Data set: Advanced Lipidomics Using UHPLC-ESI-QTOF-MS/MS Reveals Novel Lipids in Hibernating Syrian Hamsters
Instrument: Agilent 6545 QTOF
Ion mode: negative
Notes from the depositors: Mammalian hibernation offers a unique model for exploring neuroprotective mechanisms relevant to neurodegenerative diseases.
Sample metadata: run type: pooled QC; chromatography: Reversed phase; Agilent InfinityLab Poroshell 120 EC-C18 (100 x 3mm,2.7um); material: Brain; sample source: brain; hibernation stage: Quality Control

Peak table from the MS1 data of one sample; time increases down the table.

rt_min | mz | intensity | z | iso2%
11.24 | 880.591 | 1.2e3 | - | -
11.24 | 708.307 | 1.2e3 | - | -
11.24 | 785.507 | 1.1e3 | 1 | -
11.24 | 841.633 | 1.1e3 | - | -
11.24 | 544.300 | 8.8e2 | - | -
11.24 | 1558.077 | 7.5e2 | 1 | -
11.24 | 509.456 | 7.5e2 | - | -
11.25 | 824.523 | 1.3e3 | - | -
11.25 | 582.393 | 9.7e2 | - | -
11.25 | 928.671 | 7.6e2 | - | -
11.26 | 703.548 | 2.2e3 | - | -
11.26 | 1522.163 | 1.9e3 | 1 | -
11.26 | 893.538 | 8.4e2 | - | -
11.27 | 1548.179 | 5.0e3 | 1 | 58
11.27 | 1476.075 | 2.1e3 | 1 | -
11.27 | 626.305 | 1.9e3 | - | -
11.27 | 872.503 | 8.5e2 | - | -
11.28 | 1454.093 | 2.8e3 | 1 | 42
11.28 | 811.553 | 1.6e3 | - | -
11.28 | 789.545 | 8.6e2 | - | -
11.29 | 1478.091 | 4.6e3 | 1 | 40
11.29 | 892.555 | 2.6e3 | - | -
11.29 | 835.541 | 2.4e3 | - | -
11.29 | 784.502 | 1.9e3 | - | -
11.29 | 848.529 | 1.1e3 | 1 | -
11.29 | 825.527 | 8.5e2 | - | -
11.29 | 890.726 | 6.0e3 | 1 | 23
11.29 | 1500.075 | 2.7e3 | 1 | 106
11.29 | 884.773 | 2.1e3 | 1 | -
11.29 | 862.694 | 1.6e3 | 1 | -
11.29 | 1524.076 | 1.5e3 | 1 | 48
11.29 | 830.689 | 1.1e3 | 1 | -
11.29 | 139.022 | 7.7e2 | - | -
11.30 | 856.742 | 6.2e3 | 1 | 22
11.30 | 1316.085 | 5.8e3 | 1 | 38
11.30 | 870.758 | 5.5e3 | 1 | 20
11.30 | 876.711 | 4.6e3 | 1 | 24
11.30 | 904.742 | 4.1e3 | 1 | 25
11.30 | 1079.557 | 1.2e3 | - | -
11.30 | 546.316 | 8.0e2 | - | -
11.30 | 857.544 | 7.7e2 | - | -
11.30 | 862.558 | 7.5e2 | - | -
11.31 | 780.555 | 1.8e3 | 1 | -
11.31 | 628.320 | 1.3e3 | - | -
11.31 | 684.523 | 1.2e3 | 1 | -
11.31 | 1582.077 | 1.0e3 | 1 | 58
11.31 | 836.536 | 9.7e2 | - | -
11.31 | 893.525 | 8.0e2 | - | -
11.32 | 644.461 | 5.3e3 | 1 | 98
11.32 | 996.552 | 4.8e3 | 1 | 24
11.32 | 592.528 | 2.4e3 | 1 | -
11.32 | 646.503 | 2.1e3 | - | -
11.32 | 696.577 | 1.7e3 | 1 | -
11.32 | 620.368 | 1.5e3 | - | -
11.32 | 1150.084 | 1.5e3 | 1 | -
11.32 | 608.557 | 1.1e3 | - | -
11.32 | 930.538 | 1.0e3 | - | -
11.32 | 668.543 | 9.7e2 | - | -
11.32 | 710.322 | 8.1e2 | - | -
11.33 | 648.567 | 4.8e3 | - | -
11.33 | 584.541 | 4.2e3 | 1 | -
11.33 | 158.974 | 4.2e3 | 1 | -
11.33 | 525.467 | 2.9e3 | 1 | -
11.33 | 130.943 | 2.8e3 | - | -
11.33 | 650.301 | 1.8e3 | 1 | -
11.33 | 568.298 | 1.4e3 | - | -
11.33 | 846.790 | 1.3e3 | 1 | -
11.33 | 663.569 | 1.3e3 | - | -
11.33 | 609.546 | 9.2e2 | - | -
11.33 | 866.505 | 8.9e2 | - | -
11.33 | 644.507 | 8.8e2 | - | -
11.34 | 1078.555 | 2.1e3 | - | -
11.34 | 126.058 | 1.6e3 | - | -
11.34 | 607.540 | 1.4e3 | - | -
11.34 | 638.571 | 1.0e3 | - | -
11.34 | 638.536 | 8.9e2 | - | -
11.34 | 916.652 | 8.1e2 | - | -
11.34 | 648.497 | 1.2e3 | 1 | -
11.34 | 664.517 | 1.1e3 | 1 | 99
11.34 | 732.304 | 8.1e2 | - | -
11.34 | 639.571 | 7.5e2 | - | -
11.35 | 647.506 | 1.1e3 | - | -
11.35 | 802.639 | 1.1e3 | - | -
11.35 | 692.598 | 1.0e3 | - | -
11.36 | 640.551 | 1.3e3 | - | -
11.36 | 285.221 | 9.2e2 | - | -
11.36 | 1019.956 | 8.0e2 | - | -
11.37 | 981.649 | 4.5e3 | 1 | 16
11.37 | 635.504 | 1.3e3 | - | -
11.37 | 655.569 | 1.0e3 | - | -
11.37 | 941.565 | 8.1e2 | - | -
11.37 | 656.548 | 7.5e2 | - | -
11.38 | 651.476 | 2.0e3 | 1 | 44
11.38 | 859.564 | 1.9e3 | - | -
11.38 | 1063.651 | 1.9e3 | 1 | -
11.38 | 511.016 | 9.2e2 | - | -
11.38 | 636.508 | 8.6e2 | - | -
11.39 | 596.529 | 1.2e3 | - | -
11.39 | 393.317 | 1.0e3 | - | -
11.39 | 482.322 | 1.1e3 | - | -
